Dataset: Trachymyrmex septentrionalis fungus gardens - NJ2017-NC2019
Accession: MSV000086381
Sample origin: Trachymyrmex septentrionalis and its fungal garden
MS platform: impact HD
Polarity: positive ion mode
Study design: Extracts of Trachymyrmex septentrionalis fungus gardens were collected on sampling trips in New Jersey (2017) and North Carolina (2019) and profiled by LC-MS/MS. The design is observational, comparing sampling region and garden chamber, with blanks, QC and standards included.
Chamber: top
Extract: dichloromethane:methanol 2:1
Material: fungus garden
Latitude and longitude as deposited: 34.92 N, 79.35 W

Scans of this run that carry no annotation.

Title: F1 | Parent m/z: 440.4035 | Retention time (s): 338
mz                  relative abundance
85.0290             6
95.0507             6
102.0587            14
109.0673            6
121.0704            10
123.0854            9
131.0558            10
133.0703            7
145.0751            6
189.1381            9
191.0829            7
283.2501            86
284.2525            17
300.2779            17
340.3113            100
341.3158            25
438.1921            9
440.4046            62
//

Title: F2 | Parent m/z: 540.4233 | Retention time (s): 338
mz                  relative abundance
102.0587            7
123.0870            19
124.0884            2
283.2494            34
284.2557            7
300.2802            5
340.3111            100
341.3137            21
342.3167            3
366.3296            4
497.3195            2
540.4230            23
//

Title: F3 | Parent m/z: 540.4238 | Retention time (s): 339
mz                  relative abundance
81.0333             4
102.0580            13
123.0872            24
124.0914            3
135.0886            2
154.0993            3
169.1327            2
227.1097            3
283.2492            37
284.2531            9
300.2785            3
340.3107            100
341.3134            26
342.3183            3
366.3248            5
505.2934            2
537.3459            2
540.4219            26
//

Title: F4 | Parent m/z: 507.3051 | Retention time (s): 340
mz                  relative abundance
93.0350             5
104.0736            7
109.0705            6
119.0558            7
123.0120            4
137.1046            5
140.0439            8
184.0511            12
225.0561            8
287.2658            5
467.3073            5
504.3314            7
505.3218            11
507.3061            100
//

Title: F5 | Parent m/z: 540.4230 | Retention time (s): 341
mz                  relative abundance
81.0342             4
95.0513             6
102.0594            16
107.0565            3
123.0880            17
161.0697            3
184.0494            4
256.2496            3
283.2495            38
284.2530            9
300.2761            6
301.2874            2
340.3109            100
341.3129            28
342.3125            3
366.3224            6
537.3092            3
540.4238            22
//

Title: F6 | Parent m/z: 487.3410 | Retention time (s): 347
mz                  relative abundance
95.0524             3
109.0696            6
285.1737            7
331.1815            5
333.1931            4
340.2595            4
381.3078            8
382.3112            3
409.2995            3
423.3187            26
424.3230            13
425.3304            3
427.3146            5
469.3262            100
470.3303            37
471.3371            6
485.1079            8
485.3237            5
//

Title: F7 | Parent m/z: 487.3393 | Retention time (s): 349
mz                  relative abundance
111.0840            3
135.0515            4
135.0879            6
137.1026            4
147.0934            3
285.1792            3
289.1593            4
299.1896            3
381.3077            10
423.3188            30
424.3238            10
427.3130            5
441.3427            3
469.3277            100
470.3318            31
471.3344            8
485.1099            17
485.3219            6
//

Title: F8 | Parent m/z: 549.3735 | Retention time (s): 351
mz                  relative abundance
109.0681            3
145.0733            2
177.0297            2
184.0529            3
195.0795            2
205.0675            2
207.0800            3
229.1223            2
251.1031            2
296.3192            4
319.2058            2
321.2263            5
377.2547            4
509.3199            3
510.3273            3
533.3407            2
547.3558            10
549.3749            100
//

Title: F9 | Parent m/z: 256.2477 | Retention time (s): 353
mz                  relative abundance
88.0407             13
97.0677             5
102.0591            7
116.0762            5
130.0922            5
172.1449            5
256.2469            100
//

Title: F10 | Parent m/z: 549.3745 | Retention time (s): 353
mz                  relative abundance
95.0540             3
97.0686             3
109.0694            3
118.0556            3
123.0869            4
184.0517            8
195.0784            4
281.9022            4
296.3166            4
319.2165            4
375.2385            7
501.3206            4
515.3040            4
546.3681            3
546.4919            4
547.2104            5
547.3592            44
549.3759            100
//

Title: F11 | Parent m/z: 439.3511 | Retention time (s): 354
mz                  relative abundance
95.0513             17
107.0534            19
109.0692            14
119.0546            20
121.0711            17
133.0721            18
135.0884            18
147.0900            19
149.1063            18
161.1061            12
163.1233            14
189.1421            43
191.1577            59
201.1437            16
203.1588            100
204.1622            18
205.1740            24
249.1691            14
//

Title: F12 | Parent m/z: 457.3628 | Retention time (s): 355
mz                  relative abundance
95.0513             38
107.0537            38
109.0697            27
121.0708            42
135.0889            37
147.0907            34
149.1059            39
161.1078            21
163.1243            98
177.1400            25
187.1259            28
189.1423            66
191.1571            69
201.1418            24
203.1590            77
231.1915            33
411.3553            100
412.3611            32
//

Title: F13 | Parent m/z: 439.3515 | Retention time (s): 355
mz                  relative abundance
95.0517             17
107.0533            12
109.0689            13
119.0555            17
121.0708            20
133.0728            17
135.0881            19
147.0910            20
149.1059            19
153.0637            9
161.1073            15
163.1236            13
175.1242            9
189.1420            38
191.1574            63
203.1588            100
204.1625            17
205.1741            17
//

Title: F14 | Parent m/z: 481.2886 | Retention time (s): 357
mz                  relative abundance
119.0537            2
123.0483            2
140.0413            3
168.0420            2
181.0643            1
184.0523            2
207.0789            4
209.0912            2
283.2566            2
355.2160            50
356.2207            13
373.2225            3
374.2319            2
383.3207            2
384.3307            1
479.2098            2
479.3109            13
481.2884            100
//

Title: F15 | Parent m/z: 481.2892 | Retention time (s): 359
mz                  relative abundance
81.0329             2
109.0665            2
140.0435            8
147.0911            1
153.0618            2
167.0417            1
168.0413            13
173.1115            1
207.0777            7
355.2149            41
356.2192            10
357.2278            2
373.2285            3
415.3448            1
478.3325            2
479.3081            9
479.3424            7
481.2874            100
//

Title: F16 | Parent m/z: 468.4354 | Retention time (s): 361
mz                  relative abundance
95.0508             5
102.0577            14
109.0693            4
123.0511            5
123.0869            8
208.1107            4
212.2147            4
311.2820            80
312.2863            22
328.3122            13
368.3439            100
369.3457            39
453.3354            8
465.2952            6
465.3244            11
466.3306            8
466.5317            4
468.4356            56
//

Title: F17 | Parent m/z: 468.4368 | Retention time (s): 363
mz                  relative abundance
84.0447             3
85.0285             4
95.0511             6
102.0590            11
123.0888            3
212.2185            4
311.2832            69
312.2871            17
328.3085            16
329.3126            6
368.3433            100
369.3487            28
370.3495            4
453.3324            20
454.3342            7
465.3354            3
466.5388            6
468.4366            49
//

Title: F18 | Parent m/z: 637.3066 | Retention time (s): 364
mz                  relative abundance
147.0903            6
239.0310            4
295.0973            3
337.0132            31
338.0166            4
393.0787            33
394.0815            8
469.1125            6
470.1155            3
525.1782            38
526.1798            12
527.1816            3
559.2344            2
581.2418            100
582.2456            34
583.2469            7
637.3060            32
//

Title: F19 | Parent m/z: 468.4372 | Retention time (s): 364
mz                  relative abundance
85.0279             5
95.0509             6
102.0574            12
123.0865            4
184.1463            6
208.1143            4
212.2172            10
296.3232            7
311.2803            64
312.2852            20
328.3101            16
368.3425            100
369.3474            37
453.3289            19
454.3282            7
465.3251            6
466.5301            10
468.4362            59
//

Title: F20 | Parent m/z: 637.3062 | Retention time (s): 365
mz                  relative abundance
147.0903            9
239.0294            5
295.0963            3
337.0128            37
338.0169            4
393.0785            39
394.0810            7
469.1136            9
470.1169            2
525.1772            40
526.1807            12
581.2414            100
582.2457            34
583.2479            6
637.3050            28
//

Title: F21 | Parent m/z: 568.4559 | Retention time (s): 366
mz                  relative abundance
95.0497             4
102.0580            8
123.0863            15
124.0923            2
211.0383            2
267.2518            4
284.2822            2
296.3207            2
311.2833            39
312.2837            6
328.3107            7
368.3434            100
369.3463            35
370.3501            6
394.3585            9
450.4245            2
566.5837            9
568.4572            33
//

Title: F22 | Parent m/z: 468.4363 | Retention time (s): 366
mz                  relative abundance
97.0322             4
102.0580            13
109.0680            4
133.0747            4
137.0694            4
212.2160            5
296.3189            4
311.2811            56
312.2836            10
313.2908            4
328.3091            15
329.3109            4
368.3433            100
369.3431            25
453.3299            12
466.3277            4
466.5334            4
468.4358            44
//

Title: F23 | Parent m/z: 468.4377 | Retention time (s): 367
mz                  relative abundance
85.0294             5
102.0576            17
107.0531            4
109.0691            5
123.0854            6
135.0905            4
154.0965            7
212.2172            8
296.3169            5
311.2835            60
312.2867            11
328.3104            13
368.3450            100
369.3485            31
451.3047            4
465.3202            4
466.5280            11
468.4379            48
//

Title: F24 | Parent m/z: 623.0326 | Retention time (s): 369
mz                  relative abundance
125.9612            4
269.9229            4
287.9350            4
289.9292            6
331.9428            9
351.9517            8
393.9633            18
413.9699            12
415.9663            12
455.9828            15
457.9778            6
475.9898            18
477.9860            30
540.0043            85
541.0070            8
558.0155            28
621.3123            4
623.0319            100
//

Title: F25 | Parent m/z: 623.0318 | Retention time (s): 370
mz                  relative abundance
287.9341            4
289.9289            5
291.9254            4
331.9423            10
351.9488            8
353.9473            4
373.9538            4
393.9640            19
413.9706            12
415.9659            12
455.9818            16
457.9800            5
475.9885            17
477.9843            33
540.0037            83
541.0069            9
558.0151            24
623.0312            100
//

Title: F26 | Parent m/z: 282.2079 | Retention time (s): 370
mz                  relative abundance
134.0677            93
135.0711            11
210.1088            5
211.1143            12
212.1206            2
240.2506            3
282.2079            100
//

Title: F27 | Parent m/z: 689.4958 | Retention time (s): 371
mz                  relative abundance
83.0478             2
97.0671             2
107.0548            2
184.0511            3
263.2179            2
333.1936            2
335.2095            7
336.2109            3
389.2262            2
391.2322            7
392.2412            2
498.4107            2
575.3898            2
631.4204            7
632.4166            3
686.4684            8
687.4804            48
689.4962            100
//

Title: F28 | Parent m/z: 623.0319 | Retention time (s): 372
mz                  relative abundance
287.9325            5
289.9296            5
290.9134            4
331.9423            13
351.9514            7
393.9620            22
413.9693            12
415.9659            13
455.9829            18
457.9785            5
475.9884            19
477.9842            32
478.9847            4
540.0038            91
541.0074            10
558.0142            30
621.2698            5
623.0311            100
//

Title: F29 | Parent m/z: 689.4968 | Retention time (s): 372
mz                  relative abundance
79.0194             2
95.0510             2
184.0521            4
319.2180            2
333.1966            2
335.2076            13
336.2107            4
337.2614            2
377.2538            2
391.2352            10
392.2379            2
393.2476            2
561.3737            7
562.3790            3
575.3857            2
686.4666            5
687.4815            53
689.4977            100
//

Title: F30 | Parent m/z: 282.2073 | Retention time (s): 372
mz                  relative abundance
97.0676             6
134.0676            75
135.0723            11
165.0654            5
210.1085            9
282.2063            100
//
